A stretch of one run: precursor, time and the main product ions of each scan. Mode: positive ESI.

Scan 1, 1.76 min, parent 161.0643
82.017 46
100.995 46
114.092 113
115.077 37
117.038 40
126.042 87
137.049 49
139.057 86
143.104 41
147.050 46
147.987 32
148.057 116
149.054 69
161.066 999

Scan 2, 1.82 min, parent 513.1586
137.059 102
139.033 74
170.045 86
176.044 80
241.144 76
251.127 137
297.137 90
325.140 84
325.159 141
326.166 106
329.088 72
369.122 158
453.134 84
513.160 999

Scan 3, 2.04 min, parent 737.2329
124.988 82
153.058 122
167.072 157
185.080 326
186.085 75
261.171 99
319.106 97
347.131 103
351.099 122
498.150 999
498.653 522
499.160 236
501.161 125
517.130 193

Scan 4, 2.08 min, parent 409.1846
161.018 38
207.133 38
209.078 74
210.086 50
219.010 33
223.096 56
257.152 33
321.118 38
323.091 40
365.149 147
368.222 70
393.215 32
407.169 41
409.184 999

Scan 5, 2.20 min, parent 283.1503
94.075 20
108.049 27
149.089 20
163.075 21
174.030 20
193.017 22
215.056 29
225.115 22
249.160 39
265.142 192
266.144 28
267.158 25
281.139 62
283.153 999

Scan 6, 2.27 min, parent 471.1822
181.050 55
209.078 34
234.085 90
235.095 24
243.084 52
259.081 24
281.136 36
441.181 28
450.158 27
468.174 31
468.249 169
469.165 148
469.253 81
471.183 999

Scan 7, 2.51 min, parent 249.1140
128.064 50
129.069 115
131.086 55
142.076 36
144.057 41
159.080 74
187.074 91
189.041 55
189.091 51
203.069 40
204.079 49
205.091 55
216.084 68
249.114 999

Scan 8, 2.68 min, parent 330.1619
155.108 47
158.092 36
163.029 48
175.119 65
209.113 51
220.096 40
233.094 40
237.083 38
255.121 87
277.107 41
277.130 50
295.191 40
308.142 105
330.161 999

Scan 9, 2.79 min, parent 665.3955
89.060 317
133.084 252
145.083 84
177.111 129
215.128 71
221.139 69
233.140 95
277.161 75
283.174 91
301.133 103
325.092 69
367.177 84
381.190 79
665.398 999

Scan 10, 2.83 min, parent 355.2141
89.060 999
101.058 106
133.085 834
139.086 119
145.085 252
155.098 74
161.099 90
177.113 302
189.108 75
221.137 96
251.147 75
282.095 184
291.099 139
353.194 132

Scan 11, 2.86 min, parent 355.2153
87.042 86
89.060 805
101.058 212
102.067 96
117.073 85
133.085 999
137.061 98
139.080 100
145.087 175
155.099 96
177.110 284
189.114 126
339.200 85
353.193 273

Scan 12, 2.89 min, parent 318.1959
80.054 181
89.060 795
90.061 103
102.068 340
124.080 179
133.084 937
149.098 108
155.099 276
167.006 112
167.033 999
174.104 108
177.112 228
205.123 127
283.108 129

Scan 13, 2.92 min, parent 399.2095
89.061 83
167.069 83
211.094 573
217.086 123
315.085 69
330.113 134
343.120 59
368.128 57
383.146 99
388.215 60
393.212 72
396.702 218
397.209 138
399.209 999

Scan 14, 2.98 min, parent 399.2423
87.046 76
89.060 999
101.061 159
133.085 937
139.084 85
155.101 83
177.112 380
189.110 73
195.125 84
221.139 85
236.139 89
397.182 80
397.221 102
399.245 87

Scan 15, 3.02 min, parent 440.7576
89.059 999
133.085 888
177.109 281
269.146 136
305.158 170
349.182 197
361.180 148
393.210 194
410.231 122
418.212 120
421.254 325
432.244 887
432.747 247
437.234 225

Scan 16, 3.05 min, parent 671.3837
151.042 66
181.045 112
184.072 50
229.101 68
233.070 55
335.182 81
367.212 75
462.241 106
462.747 63
463.246 64
523.264 50
668.335 59
669.359 90
671.386 999

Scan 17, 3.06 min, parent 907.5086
89.059 9
133.086 13
177.112 6
886.528 8
903.553 36
904.560 17
907.508 999

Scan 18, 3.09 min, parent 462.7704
89.059 999
101.062 138
133.085 949
177.111 613
221.135 134
283.176 127
305.154 138
393.208 187
437.238 126
443.267 274
449.243 136
454.258 603
454.753 241
455.258 133

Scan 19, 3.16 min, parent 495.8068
89.059 876
101.059 162
133.085 782
151.038 999
152.042 126
169.050 162
177.113 417
185.080 337
221.138 145
297.147 138
313.092 188
487.290 252
487.792 108
493.263 140

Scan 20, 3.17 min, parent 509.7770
89.060 161
133.083 155
181.049 329
437.236 51
481.262 66
493.265 49
498.284 135
498.785 129
499.287 61
506.269 62
506.767 336
507.272 216
507.771 50
509.776 999

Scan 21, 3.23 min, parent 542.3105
87.045 115
89.060 999
101.059 116
133.085 874
134.089 101
177.111 462
349.185 101
393.208 133
437.233 193
481.263 129
493.262 100
531.324 145
531.820 135
542.310 288

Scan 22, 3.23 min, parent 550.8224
89.060 746
133.085 963
177.110 440
349.182 187
393.209 187
437.231 179
481.263 199
525.288 255
531.819 229
539.831 182
540.336 191
542.310 999
542.813 881
543.317 304

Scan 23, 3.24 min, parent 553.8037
89.060 152
133.085 107
177.112 52
393.211 45
437.235 51
481.263 62
525.293 54
542.312 205
542.812 142
543.313 68
550.294 107
550.795 229
551.299 108
553.803 999

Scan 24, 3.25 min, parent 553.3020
89.059 119
133.087 69
177.111 38
349.183 44
393.209 47
481.265 44
525.285 55
542.309 123
542.809 115
543.309 33
550.292 273
550.795 178
551.299 117
553.301 999

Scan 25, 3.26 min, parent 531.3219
87.045 72
89.060 813
101.059 226
133.085 999
155.099 94
177.112 397
189.111 97
199.128 122
221.138 87
258.155 84
302.181 86
529.230 98
529.270 111
531.315 207

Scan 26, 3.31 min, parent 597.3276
89.058 45
133.085 54
177.110 25
393.211 21
481.261 36
525.294 27
537.290 23
586.341 137
586.841 127
587.343 47
594.319 228
594.828 130
595.341 83
597.328 999

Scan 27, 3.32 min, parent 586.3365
89.060 893
133.085 999
145.084 132
177.112 462
221.139 170
280.168 111
405.208 139
481.260 281
537.291 118
569.314 202
575.846 217
581.307 123
583.307 128
586.336 423

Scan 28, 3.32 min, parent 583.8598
87.043 223
89.058 968
133.086 999
134.088 205
175.097 172
177.114 399
221.137 292
437.247 181
481.265 192
537.292 254
575.354 248
581.320 424
582.314 183
583.853 185

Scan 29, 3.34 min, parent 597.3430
89.060 884
101.061 167
133.085 999
134.089 154
145.085 140
177.112 727
178.117 126
221.137 283
283.172 176
586.839 123
587.340 158
594.318 522
594.820 209
595.348 248

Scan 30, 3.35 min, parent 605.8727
89.060 527
131.071 197
133.084 999
177.113 498
181.050 142
258.169 140
291.158 207
351.220 176
481.252 135
525.283 180
569.277 152
603.288 156
604.311 262
605.866 320

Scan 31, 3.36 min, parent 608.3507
87.044 157
89.061 999
101.062 285
133.084 470
167.070 192
177.108 421
225.124 288
247.135 320
481.265 404
587.364 165
597.860 235
605.269 183
606.364 395
608.353 192

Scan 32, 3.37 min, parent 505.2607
202.117 15
225.109 12
249.149 19
269.135 18
279.153 21
281.138 25
335.157 14
343.160 17
443.262 16
451.270 16
459.258 24
503.196 25
503.247 47
505.261 999

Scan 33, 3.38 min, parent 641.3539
133.085 87
177.115 34
525.297 53
569.312 41
581.307 38
630.361 223
630.870 143
631.378 67
631.874 40
638.268 36
638.337 118
638.866 174
639.365 141
641.353 999

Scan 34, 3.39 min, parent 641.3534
89.060 153
133.084 222
177.111 84
181.046 93
184.071 58
569.311 65
581.314 60
630.356 64
630.868 129
638.340 154
638.867 136
639.291 54
639.369 164
641.354 999

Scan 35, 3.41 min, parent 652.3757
89.060 504
133.085 999
177.113 413
291.160 234
327.199 244
349.183 234
525.297 293
569.317 234
641.379 280
649.312 250
649.349 238
649.900 469
650.379 241
652.371 456

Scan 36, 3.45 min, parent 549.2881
87.043 32
107.050 33
153.051 33
167.067 54
181.047 33
191.146 35
209.147 43
272.103 35
339.117 68
340.119 35
531.247 34
547.222 114
547.282 83
549.288 999

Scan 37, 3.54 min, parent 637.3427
127.074 27
193.082 27
255.151 25
263.099 26
297.100 25
303.119 26
309.075 25
325.106 29
339.130 37
401.121 26
591.334 36
634.389 36
635.326 136
637.342 999

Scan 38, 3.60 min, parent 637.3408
87.043 14
133.084 36
219.097 21
254.189 14
335.190 23
347.175 14
351.218 14
354.164 13
449.244 28
579.052 15
634.326 23
635.331 26
635.365 30
637.340 999

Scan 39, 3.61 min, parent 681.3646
167.066 29
181.121 17
303.177 20
337.168 18
345.116 17
351.215 30
365.124 16
454.233 16
493.264 30
642.704 18
678.359 20
678.417 25
679.424 25
681.367 999

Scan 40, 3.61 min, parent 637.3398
133.085 32
293.139 33
327.159 23
335.183 32
351.204 27
353.201 24
437.189 27
463.159 24
467.195 29
591.364 25
634.328 34
635.305 33
635.348 66
637.341 999

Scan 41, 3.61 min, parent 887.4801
133.087 27
217.085 26
323.191 30
391.217 22
421.251 25
432.248 38
465.242 39
505.231 22
536.312 26
553.258 31
883.535 42
884.527 37
885.482 76
887.482 999

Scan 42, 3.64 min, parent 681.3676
187.070 14
215.127 20
333.200 19
335.188 13
350.188 13
351.215 145
352.207 20
366.201 13
417.160 19
650.325 15
678.222 12
679.343 17
679.412 23
681.365 999

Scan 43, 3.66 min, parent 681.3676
216.127 20
351.215 179
352.214 63
357.190 31
365.193 20
493.259 28
507.194 21
661.407 20
678.324 20
679.277 24
679.335 23
679.378 18
679.407 24
681.368 999

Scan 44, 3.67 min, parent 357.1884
123.046 119
143.104 145
151.074 148
167.099 122
197.060 122
225.089 122
237.084 142
250.154 133
279.132 180
297.148 252
298.151 151
355.207 203
355.282 133
357.186 999

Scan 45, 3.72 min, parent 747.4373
133.087 263
187.134 129
209.086 120
215.129 999
216.133 160
241.142 110
259.154 355
303.177 110
347.198 144
389.163 120
395.228 117
435.252 117
729.410 194
747.445 592

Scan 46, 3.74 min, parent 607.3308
145.088 9
209.148 9
215.130 20
229.121 13
569.309 9
569.347 8
589.343 8
604.292 17
604.379 23
605.193 10
605.252 8
605.312 15
605.362 23
607.330 999

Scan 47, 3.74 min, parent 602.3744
133.086 96
172.082 87
215.129 999
216.128 131
239.150 80
285.177 70
303.177 237
567.338 275
585.351 242
586.353 128
598.858 71
599.274 70
599.348 71
602.378 878

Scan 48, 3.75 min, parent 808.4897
89.059 151
133.087 257
177.112 98
215.127 569
259.154 255
303.179 135
347.208 106
413.212 88
625.342 88
791.457 164
792.460 148
805.306 81
805.392 85
808.490 999

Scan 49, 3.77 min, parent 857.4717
215.130 18
216.128 12
429.186 7
453.206 7
465.250 12
630.929 7
669.376 7
836.518 8
837.495 10
853.453 7
853.520 41
854.525 22
855.510 7
857.471 999

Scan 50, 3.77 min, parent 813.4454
89.062 12
166.055 11
189.114 17
193.089 11
215.125 25
245.136 12
271.138 13
273.098 17
387.153 13
413.213 20
625.351 22
766.537 12
809.489 20
813.446 999

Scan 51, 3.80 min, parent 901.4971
133.086 9
215.130 19
421.260 8
437.282 8
475.216 10
491.253 11
491.301 7
713.398 8
897.454 8
897.536 31
898.471 10
898.544 9
899.515 11
901.497 999

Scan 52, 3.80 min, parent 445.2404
145.089 34
145.107 34
149.060 34
155.102 41
171.094 34
199.130 46
315.201 34
389.698 35
393.270 39
409.264 34
412.273 30
443.222 67
443.738 28
445.242 999

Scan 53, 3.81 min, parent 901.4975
133.085 8
177.114 8
215.127 10
216.132 13
259.154 8
419.210 5
713.395 13
881.511 7
897.544 32
898.480 8
898.545 23
899.265 5
899.564 6
901.497 999

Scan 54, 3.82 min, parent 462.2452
89.060 108
133.086 104
179.103 43
189.109 39
207.053 45
215.127 161
347.203 44
374.198 50
407.250 47
442.248 239
459.255 353
459.737 90
460.234 71
462.244 999

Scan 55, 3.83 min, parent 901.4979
89.056 8
123.044 8
181.052 9
215.130 17
216.129 10
435.239 8
453.253 7
491.255 8
880.510 11
897.538 80
898.546 26
899.463 10
899.556 16
901.496 999

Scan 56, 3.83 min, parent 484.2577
89.063 51
125.096 52
133.083 58
215.127 219
216.130 65
277.102 40
396.197 43
398.219 45
464.261 296
464.762 58
481.245 194
481.747 91
482.252 93
484.257 999

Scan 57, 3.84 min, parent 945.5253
87.044 8
133.085 9
215.128 34
216.133 12
259.159 12
267.160 7
304.184 10
605.304 7
757.415 9
924.550 8
941.576 55
942.570 18
943.547 13
945.524 999

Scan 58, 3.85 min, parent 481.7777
125.098 202
133.083 186
177.117 190
189.110 357
215.129 999
229.142 182
388.217 190
398.220 173
449.276 169
464.258 774
464.762 415
465.261 180
479.229 227
479.266 450

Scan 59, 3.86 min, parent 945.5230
133.085 15
167.069 22
215.131 16
283.087 10
435.245 10
511.323 12
537.355 12
757.413 11
924.552 13
941.586 18
942.564 14
942.964 13
943.570 18
945.521 999

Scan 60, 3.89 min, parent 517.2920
89.060 121
125.097 107
133.087 144
171.102 99
189.111 135
197.121 100
215.127 999
216.126 104
442.245 109
505.811 92
508.286 507
508.792 278
509.293 98
515.267 123

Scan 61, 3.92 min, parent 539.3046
89.058 130
133.084 172
189.111 94
215.128 999
216.135 109
303.178 107
486.273 90
530.299 273
530.796 311
531.294 93
536.273 126
536.314 115
537.296 200
537.338 795

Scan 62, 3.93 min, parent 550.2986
89.058 51
133.084 95
177.113 61
215.126 342
216.132 47
347.208 41
454.257 58
530.302 133
530.801 100
531.311 55
547.289 249
547.792 171
548.314 128
550.295 999

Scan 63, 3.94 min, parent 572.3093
89.060 49
133.087 60
171.103 32
215.128 189
216.131 30
537.335 32
552.314 146
552.815 97
561.317 66
569.301 235
569.801 160
570.302 65
570.338 57
572.310 999

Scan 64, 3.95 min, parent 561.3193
89.060 171
133.087 161
177.111 127
215.127 999
216.135 133
259.152 145
464.261 129
476.273 94
530.302 95
541.319 101
552.312 581
552.811 316
553.315 117
558.279 98

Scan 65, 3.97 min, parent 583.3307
89.060 310
125.096 125
133.085 327
177.110 146
199.131 142
215.127 999
216.128 124
259.156 179
303.177 113
563.341 129
574.323 360
574.820 136
580.343 210
581.360 514

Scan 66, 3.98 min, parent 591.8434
89.061 200
133.085 312
171.101 145
177.113 168
215.127 999
259.155 100
303.179 175
313.170 89
486.272 96
574.327 470
574.834 186
575.330 104
583.832 81
589.294 134

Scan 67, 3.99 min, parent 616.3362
133.087 55
215.127 214
229.143 37
245.936 42
475.993 44
540.009 38
596.341 123
596.842 85
597.347 43
605.342 39
613.324 179
613.845 95
614.339 71
616.336 999

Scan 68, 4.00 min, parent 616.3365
89.061 53
133.085 64
215.128 302
216.128 55
259.156 54
540.003 128
596.340 60
596.846 87
597.336 50
605.348 73
613.327 251
613.850 153
614.357 138
616.335 999

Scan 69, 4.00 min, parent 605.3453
89.059 315
121.074 121
133.087 154
215.125 999
216.132 160
303.179 167
349.191 115
585.349 185
596.337 291
596.846 280
601.824 149
602.311 270
602.809 295
603.312 286

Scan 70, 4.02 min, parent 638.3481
89.060 57
121.073 71
133.085 96
215.127 293
216.129 77
259.154 65
618.346 82
618.852 48
627.360 108
627.855 65
635.355 276
635.857 136
636.368 189
638.348 999

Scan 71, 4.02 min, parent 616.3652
89.060 624
133.083 416
177.110 325
215.127 999
216.130 239
245.938 143
248.919 222
393.966 176
455.992 274
475.995 144
540.010 359
613.327 401
613.852 270
614.348 187

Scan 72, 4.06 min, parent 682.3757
89.058 119
127.074 73
133.084 154
215.128 406
216.132 136
303.180 64
353.224 161
662.865 66
671.380 93
671.887 96
679.374 420
679.893 354
680.395 308
682.376 999

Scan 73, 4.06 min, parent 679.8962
89.061 138
115.075 115
215.128 999
247.132 151
313.176 146
349.193 127
353.228 420
365.187 122
525.281 131
671.392 164
677.304 115
677.394 338
677.872 124
678.347 175

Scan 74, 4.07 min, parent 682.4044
87.048 233
89.059 268
133.086 722
177.114 507
215.128 725
216.132 224
347.216 230
353.229 283
662.367 218
673.403 283
679.387 999
679.891 592
680.394 849
680.897 251

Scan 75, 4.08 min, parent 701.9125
89.058 386
215.130 908
365.227 325
375.209 416
447.231 356
511.253 356
517.261 386
684.404 394
695.375 318
698.359 348
699.402 325
700.359 719
700.412 386
701.909 999

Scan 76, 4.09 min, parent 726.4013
167.067 127
215.129 305
304.109 130
351.203 135
357.195 130
440.229 127
463.308 117
716.429 122
723.377 297
723.419 347
723.926 360
724.388 232
724.428 280
726.400 999

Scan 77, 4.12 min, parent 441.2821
109.102 64
135.079 118
141.093 83
149.095 99
153.089 67
177.100 65
209.116 61
223.129 60
285.013 58
307.215 57
365.232 58
421.263 99
423.237 96
441.282 999

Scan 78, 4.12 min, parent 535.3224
153.054 65
155.104 67
199.136 72
229.140 76
351.203 81
419.239 81
463.273 69
475.226 85
500.298 67
517.282 108
519.330 126
532.297 73
533.305 516
535.322 999

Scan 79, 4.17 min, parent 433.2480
97.102 133
125.097 266
135.086 83
171.100 148
227.127 935
245.137 999
246.143 151
397.220 323
398.224 187
415.232 473
416.239 320
417.233 85
417.261 85
431.235 174

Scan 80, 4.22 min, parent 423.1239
121.095 170
139.110 532
147.052 170
155.104 202
257.122 206
263.076 170
285.019 999
287.011 330
365.228 211
406.261 179
421.181 183
421.216 220
421.260 646
423.120 715

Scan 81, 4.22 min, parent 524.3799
143.099 164
145.100 270
147.115 155
153.090 145
163.110 151
185.118 184
199.133 299
225.151 158
239.165 253
283.080 148
371.244 279
521.277 361
521.311 999
522.276 237

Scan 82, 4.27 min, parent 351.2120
111.045 69
125.094 90
135.115 69
233.166 65
235.090 92
249.105 88
249.150 63
253.109 69
279.115 77
333.212 157
334.238 80
342.157 77
349.195 811
351.216 999

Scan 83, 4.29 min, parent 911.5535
119.065 37
145.142 34
321.240 48
389.397 42
581.312 39
664.199 38
893.459 44
907.342 38
907.488 47
907.631 51
908.514 36
909.427 49
909.529 58
911.555 999

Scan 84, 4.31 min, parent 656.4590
89.059 847
165.052 576
199.131 999
215.126 694
239.165 838
321.242 694
463.294 626
503.313 787
603.414 821
653.286 982
653.388 745
654.337 652
654.426 626
656.457 957

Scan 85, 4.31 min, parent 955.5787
133.087 55
175.094 26
177.112 25
199.131 28
239.164 30
480.265 27
573.331 28
695.367 25
951.549 31
951.634 31
952.618 28
953.442 26
953.568 50
955.576 999

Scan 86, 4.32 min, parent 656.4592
121.091 320
133.086 435
151.114 410
177.117 468
199.126 359
226.122 288
229.075 493
231.128 288
351.212 480
381.226 301
503.314 416
641.362 397
653.378 852
656.462 999

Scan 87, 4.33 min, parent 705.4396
125.093 24
165.088 36
201.116 23
221.083 22
227.128 22
331.201 21
655.337 23
659.419 24
669.459 20
687.367 20
701.888 21
702.386 42
703.375 54
705.438 999

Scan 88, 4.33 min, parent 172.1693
116.108 285
130.159 143
143.089 46
172.171 999

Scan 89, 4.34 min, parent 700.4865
135.081 297
165.134 335
184.071 561
199.132 967
217.129 335
239.163 580
321.239 554
349.198 361
427.229 303
507.311 380
522.319 329
697.381 516
698.424 458
700.481 999

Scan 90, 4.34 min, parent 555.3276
95.048 185
125.097 98
143.105 131
149.130 120
153.094 97
184.073 263
199.130 176
277.219 225
401.220 125
552.314 795
552.816 317
553.282 309
553.321 372
555.322 999

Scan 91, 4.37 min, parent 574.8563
143.107 564
171.099 408
187.132 673
199.133 843
227.130 700
239.165 999
321.239 408
339.252 686
478.278 428
499.289 408
539.306 564
572.322 537
573.309 829
573.334 965
